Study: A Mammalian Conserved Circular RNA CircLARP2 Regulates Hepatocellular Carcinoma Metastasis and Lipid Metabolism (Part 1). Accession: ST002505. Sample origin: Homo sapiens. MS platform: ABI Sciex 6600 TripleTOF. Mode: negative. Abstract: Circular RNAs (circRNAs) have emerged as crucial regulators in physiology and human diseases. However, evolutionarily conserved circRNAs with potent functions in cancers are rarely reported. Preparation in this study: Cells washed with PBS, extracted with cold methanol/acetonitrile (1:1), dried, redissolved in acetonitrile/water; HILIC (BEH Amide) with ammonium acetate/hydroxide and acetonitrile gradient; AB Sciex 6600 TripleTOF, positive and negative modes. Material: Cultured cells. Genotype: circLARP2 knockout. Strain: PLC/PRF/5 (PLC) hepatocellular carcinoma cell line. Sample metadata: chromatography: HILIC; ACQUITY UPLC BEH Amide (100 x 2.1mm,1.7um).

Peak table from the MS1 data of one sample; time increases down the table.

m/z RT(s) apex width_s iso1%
737.132 253 1.4e3 4 -
655.951 253 1.4e3 6 -
700.136 253 1.4e3 4 -
920.997 253 1.4e3 4 -
721.049 253 1.2e3 5 -
664.141 253 9.6e3 5 36
359.122 253 8.0e3 5 -
410.093 253 8.0e3 5 -
529.074 253 7.5e3 7 39
146.045 253 6.6e3 5 -
555.978 253 5.5e3 8 -
212.090 253 5.3e3 5 -
860.102 253 4.0e3 4 54
288.050 253 3.6e3 7 -
698.128 253 3.2e3 3 -
508.071 253 3.0e3 6 -
823.012 253 2.6e3 7 -
525.103 253 2.3e3 4 -
796.104 253 1.9e3 5 46
639.166 253 1.7e3 3 -
666.062 253 1.5e3 5 64
438.990 253 1.4e3 6 -
894.092 253 1.3e3 3 -
506.018 253 1.3e3 3 -
129.686 254 4.0e3 7 -
637.240 254 3.8e3 3 -
454.031 254 3.5e3 5 -
725.034 254 3.0e3 6 30
227.356 254 2.6e3 5 -
552.004 254 2.4e3 5 -
557.981 254 2.3e3 6 -
666.071 254 2.1e3 5 -
629.049 254 2.0e3 5 -
471.047 254 1.8e3 3 -
356.057 254 1.8e3 5 -
649.990 254 1.6e3 5 -
730.993 254 1.6e3 3 -
628.044 254 1.6e3 6 -
736.221 254 1.4e3 3 -
862.029 254 1.4e3 4 -
606.041 254 1.3e3 6 -
753.936 254 1.2e3 11 -
329.039 254 1.1e3 4 -
204.018 255 1.0e4 5 -
887.000 255 5.6e3 5 37
692.054 255 3.7e3 5 -
984.986 255 3.7e3 5 34
132.947 255 3.4e3 13 -
693.916 255 3.4e3 4 -
595.925 255 3.1e3 3 -
790.026 255 2.9e3 7 -
230.922 255 2.9e3 3 -
497.948 255 2.8e3 5 -
764.118 255 2.7e3 5 -
479.981 255 1.9e3 4 -
88.041 255 1.8e3 4 -
793.879 255 1.7e3 3 -
793.023 255 1.6e3 6 30
1084.952 255 1.6e3 5 -
791.872 255 1.5e3 7 -
987.858 255 1.1e3 7 -
889.872 255 1.1e3 9 -
328.901 255 6.3e3 11 -
693.048 255 6.3e3 5 25
134.942 255 2.8e3 8 -
653.957 255 2.8e3 10 27
622.828 255 2.8e3 5 -
953.845 255 2.6e3 7 -
284.974 255 2.4e3 5 -
692.968 255 2.0e3 9 -
695.900 255 1.5e3 9 -
556.991 255 1.5e3 8 -
1182.930 255 1.3e3 5 -
820.783 255 1.3e3 3 -
791.885 255 1.2e3 7 -
386.024 255 1.2e3 4 -
1011.872 256 5.2e3 5 -
336.970 256 4.1e3 5 -
721.948 256 3.7e3 7 29
525.992 256 3.6e3 7 -
751.940 256 2.6e3 7 -
757.889 256 2.5e3 9 46
623.970 256 2.4e3 7 32
284.980 256 2.2e3 11 -
849.917 256 2.1e3 9 -
428.012 256 2.0e3 7 -
1082.954 256 1.9e3 5 -
134.946 256 1.7e3 7 -
857.858 256 1.4e3 11 -
382.955 257 4.7e3 13 -
1109.860 257 4.0e3 7 -
917.905 257 2.5e3 7 33
955.847 257 1.9e3 7 -
676.892 257 1.7e3 9 -
338.927 257 1.6e3 6 -
492.856 257 1.2e3 3 -
1051.816 257 1.1e3 4 -
188.997 257 1.1e3 3 -
1011.889 257 5.4e3 7 40
156.507 257 5.0e3 7 14
1111.864 257 3.0e3 6 43
720.804 257 2.4e3 6 -
661.907 257 1.3e3 9 -
1014.744 257 1.3e3 6 -
644.842 257 1.2e3 5 -
1180.929 257 1.1e3 7 -
1040.784 258 9.3e3 6 -
552.904 258 6.7e3 5 -
1042.783 258 3.4e3 5 41
1140.770 258 2.5e3 5 -
918.748 258 1.4e3 7 -
630.902 258 1.3e3 8 -
1136.763 259 6.9e3 6 42
944.814 259 6.5e3 5 20
552.895 259 6.4e3 6 -
980.749 259 4.3e3 6 31
818.781 259 3.0e3 6 -
257.973 259 2.8e3 6 -
480.933 259 2.7e3 10 -
1078.724 259 2.7e3 5 22
622.838 259 2.7e3 3 -
351.841 259 2.7e3 7 -
604.873 259 2.4e3 3 -
624.838 259 2.2e3 7 -
384.955 259 2.0e3 6 -
916.761 259 2.0e3 5 -
1176.692 259 1.8e3 6 -
1110.854 259 1.7e3 3 -
822.786 259 1.6e3 5 -
945.802 259 1.5e3 5 69
722.815 259 1.4e3 5 -
846.830 259 7.5e3 6 25
686.820 259 6.7e3 6 -
882.765 259 5.8e3 7 23
408.914 259 4.4e3 8 13
330.900 259 3.6e3 9 -
524.854 259 2.5e3 8 -
590.823 259 2.2e3 7 -
277.031 259 1.7e3 9 -
984.734 259 1.6e3 5 -
1178.702 259 1.6e3 5 -
728.875 259 1.6e3 6 -
338.931 259 1.4e3 5 -
357.945 259 1.3e3 7 -
460.005 259 1.2e3 4 -
690.811 259 1.1e3 4 -
686.811 260 7.4e3 7 23
506.890 260 3.8e3 7 15
428.875 260 3.3e3 9 -
590.834 260 2.7e3 8 -
886.770 260 2.6e3 4 -
578.909 260 1.8e3 9 -
774.867 260 1.3e3 7 -
784.795 261 5.4e3 7 -
786.791 261 4.5e3 7 -
310.931 261 4.0e3 3 -
336.975 261 3.9e3 11 -
1080.721 261 1.9e3 7 -
142.977 261 1.6e3 11 -
532.921 261 1.3e3 7 -
314.980 261 1.5e3 5 -
141.016 262 7.3e3 23 -
497.085 262 2.8e3 4 -
140.034 262 2.0e3 4 -
955.836 262 1.8e3 3 -
397.113 263 5.7e3 3 -
240.062 263 2.1e3 3 -
138.019 263 1.3e3 5 -
61.018 263 5.4e3 71 -
568.169 263 4.8e3 3 -
737.217 263 4.2e3 3 -
833.199 263 3.5e3 3 -
410.085 263 1.5e3 4 -
621.264 264 8.8e3 5 -
212.092 264 7.2e3 12 22
735.214 264 6.5e3 3 -
596.174 264 4.7e3 3 -
302.140 264 4.4e3 5 -
719.242 264 3.3e3 3 -
765.233 264 2.6e3 2 -
186.054 264 2.3e3 3 -
298.204 264 2.0e3 5 -
711.170 264 1.4e3 3 -
243.103 264 1.1e3 4 -
204.022 265 4.8e3 7 -
372.135 265 3.8e3 6 -
317.146 265 3.7e3 3 -
470.190 265 2.5e3 3 -
206.018 265 2.4e3 5 -
357.225 265 2.0e3 6 -
131.038 265 1.7e3 7 -
502.167 265 1.2e3 3 -
129.686 265 7.6e3 7 12
430.221 265 4.4e3 4 -
143.034 265 3.5e3 6 -
599.275 265 2.6e3 3 -
149.042 265 1.7e3 6 -
171.138 265 1.6e3 7 -
583.297 265 1.5e3 4 -
113.024 266 3.3e3 3 -
359.147 266 2.9e3 4 -
292.060 266 2.2e3 8 -
350.092 266 1.8e3 4 -
149.048 266 1.6e3 5 -
269.089 267 7.0e3 6 -
215.030 267 5.2e3 5 -
274.032 267 3.6e3 4 -
414.248 267 3.0e3 6 40
194.071 267 2.9e3 6 -
255.229 267 2.1e3 5 -
997.530 267 1.6e3 4 49
712.450 267 1.5e3 3 -
343.174 267 1.4e3 6 -
101.024 267 1.1e3 8 -
346.087 267 7.2e3 6 -
366.109 267 4.5e3 6 -
277.075 267 3.9e3 7 -
142.051 267 3.6e3 6 -
160.060 267 2.8e3 5 -
217.030 267 2.3e3 4 -
87.008 267 1.7e3 5 -
421.142 267 1.4e3 6 -
542.114 267 1.1e3 4 -
315.093 268 8.4e3 5 -
371.182 268 6.0e3 6 -
346.093 268 4.7e3 6 -
202.070 268 4.1e3 6 -
192.053 268 2.3e3 7 -
390.120 268 1.8e3 11 -
190.074 268 1.1e3 7 -
385.161 268 9.6e3 5 28
157.126 268 3.2e3 8 -
138.022 268 1.3e3 4 -
188.044 268 1.1e3 10 -
307.086 269 2.5e3 4 -
201.127 269 2.2e3 5 -
272.099 269 1.4e3 9 -
145.594 269 1.2e3 5 -
102.055 270 4.5e3 5 -
404.120 270 3.8e3 5 -
316.079 270 1.8e3 7 -
171.141 270 1.8e3 8 -
244.098 270 1.3e3 8 -
372.183 270 1.3e3 4 -
217.424 270 4.8e3 8 -
365.157 270 3.5e3 4 -
318.100 270 3.1e3 9 -
431.147 270 2.2e3 6 -
347.111 270 1.6e3 9 -
407.134 271 6.3e3 10 -
348.112 271 5.9e3 7 -
447.177 271 1.1e3 7 -
448.159 272 5.6e3 5 -
420.128 272 2.1e3 5 -
345.075 272 1.4e3 4 -
280.103 272 1.2e3 8 -
417.127 272 8.1e3 4 30
357.106 272 7.4e3 7 30
448.165 272 6.0e3 7 -
78.958 272 2.9e3 9 -
300.105 272 1.9e3 5 -
248.969 272 1.4e3 9 -
152.035 272 1.2e3 6 -
401.158 273 6.4e3 7 -
405.112 273 3.9e3 9 40
259.059 273 3.4e3 14 -
292.034 273 2.5e3 6 -
254.080 273 1.1e3 6 -
402.155 273 1.1e3 5 -
454.109 273 1.1e3 5 -
313.120 273 1.1e3 8 -
138.019 274 1.6e3 18 -
255.232 274 1.4e3 6 -
276.059 274 1.4e3 4 -
389.135 274 5.4e3 5 -
157.123 274 3.8e3 22 -
317.092 274 3.6e3 9 -
301.123 274 3.0e3 7 -
566.276 274 2.0e3 3 -
257.062 275 8.8e3 14 -
217.119 275 6.1e3 7 -
74.024 276 7.2e3 5 -
304.096 276 4.8e3 3 15
382.155 276 3.0e3 5 23
307.082 276 1.1e3 3 -
152.996 276 4.6e3 6 -
283.079 276 3.7e3 15 15
98.024 276 3.4e3 6 -
367.105 276 2.8e3 9 -
246.019 276 2.7e3 10 -
100.040 276 2.5e3 10 -
221.976 276 1.5e3 8 -
277.073 276 1.4e3 4 -
72.045 276 1.4e3 7 -
201.023 277 3.2e3 10 -
202.073 277 1.6e3 8 -
306.030 278 2.1e3 7 21
230.046 278 4.1e3 12 -
206.003 278 2.8e3 8 -
289.131 279 1.6e3 7 16
233.023 279 1.4e3 6 -
215.033 280 2.7e3 12 -
181.051 281 1.1e3 10 -
144.066 281 3.4e3 7 -
153.067 281 1.3e3 8 -
337.046 282 8.4e3 7 -
272.125 282 4.7e3 5 12
245.041 282 2.2e3 6 -
76.970 282 1.2e3 11 -
337.043 283 8.3e3 5 -
190.037 283 1.7e3 10 -
231.098 283 1.1e3 8 -
305.018 283 3.4e3 5 -
218.018 283 2.2e3 3 -
142.053 283 2.0e3 5 -
171.138 283 1.8e3 16 -
154.062 283 1.7e3 11 -
121.029 283 1.7e3 20 -
248.971 283 1.5e3 6 -
130.050 284 1.3e3 7 -
202.070 284 1.1e3 3 -
272.075 285 8.5e3 2 -
414.199 285 5.0e3 3 18
328.107 285 4.1e3 3 -
201.026 285 3.6e3 10 -
311.086 285 2.4e3 3 -
261.013 285 1.9e3 5 -
318.053 285 1.6e3 5 -
313.139 285 1.5e3 3 -
441.174 285 1.3e3 2 -
317.092 285 6.4e3 3 -
327.058 285 3.4e3 3 -
342.137 285 2.6e3 3 -
301.122 285 1.7e3 3 -
165.993 285 1.4e3 3 -
233.995 285 1.4e3 6 -
333.088 285 1.4e3 5 -
551.969 287 7.1e3 5 -
228.063 287 5.9e3 5 16
441.972 287 4.8e3 4 -
356.015 287 4.5e3 5 -
343.998 287 2.1e3 5 -
521.996 287 1.5e3 3 -
382.949 287 1.2e3 5 -
649.949 288 3.7e3 6 -
747.930 288 3.5e3 5 -
443.970 288 1.7e3 3 -
651.947 288 1.6e3 4 -
749.923 288 1.5e3 5 -
606.863 288 1.3e3 6 -
541.944 288 1.2e3 5 -
328.901 288 5.8e3 7 -
132.946 288 4.7e3 4 -
506.888 288 4.4e3 11 -
426.876 288 3.7e3 3 -
330.899 288 2.4e3 5 -
230.923 288 2.1e3 4 -
622.838 288 2.0e3 7 -
720.800 288 1.9e3 5 -
338.970 288 1.8e3 6 -
624.828 288 1.7e3 5 -
722.809 288 1.6e3 7 -
916.752 288 1.5e3 5 35
338.928 288 1.2e3 8 -
396.978 288 1.1e3 5 -
735.905 288 1.1e3 3 -
882.761 289 7.8e3 5 -
588.839 289 7.7e3 8 18
408.917 289 6.0e3 5 -
980.751 289 5.3e3 3 34
532.925 289 3.6e3 5 17
1078.732 289 3.3e3 3 -
632.905 289 2.8e3 2 -
508.889 289 2.3e3 3 -
984.742 289 2.2e3 3 -
314.983 289 2.2e3 7 -
428.878 289 1.9e3 6 -
524.853 289 1.9e3 5 -
312.929 289 1.6e3 7 -
142.975 289 1.4e3 11 -
866.796 289 1.3e3 3 -
299.008 289 1.2e3 5 -
434.952 289 8.0e3 8 13
784.789 289 7.1e3 9 19
688.811 289 6.2e3 9 17
884.769 289 5.8e3 9 -
506.896 289 4.1e3 6 -
604.866 289 2.9e3 10 -
1178.705 289 2.2e3 7 -
730.877 289 1.8e3 3 -
183.078 289 1.7e3 4 -
848.827 289 1.5e3 8 -
820.779 289 1.3e3 4 -
918.770 289 1.1e3 4 -
1082.711 289 1.1e3 7 46
1180.688 289 1.1e3 5 -
454.919 290 8.8e3 8 16
490.857 290 3.1e3 6 -
1139.759 290 3.0e3 7 82
258.964 290 2.7e3 8 -
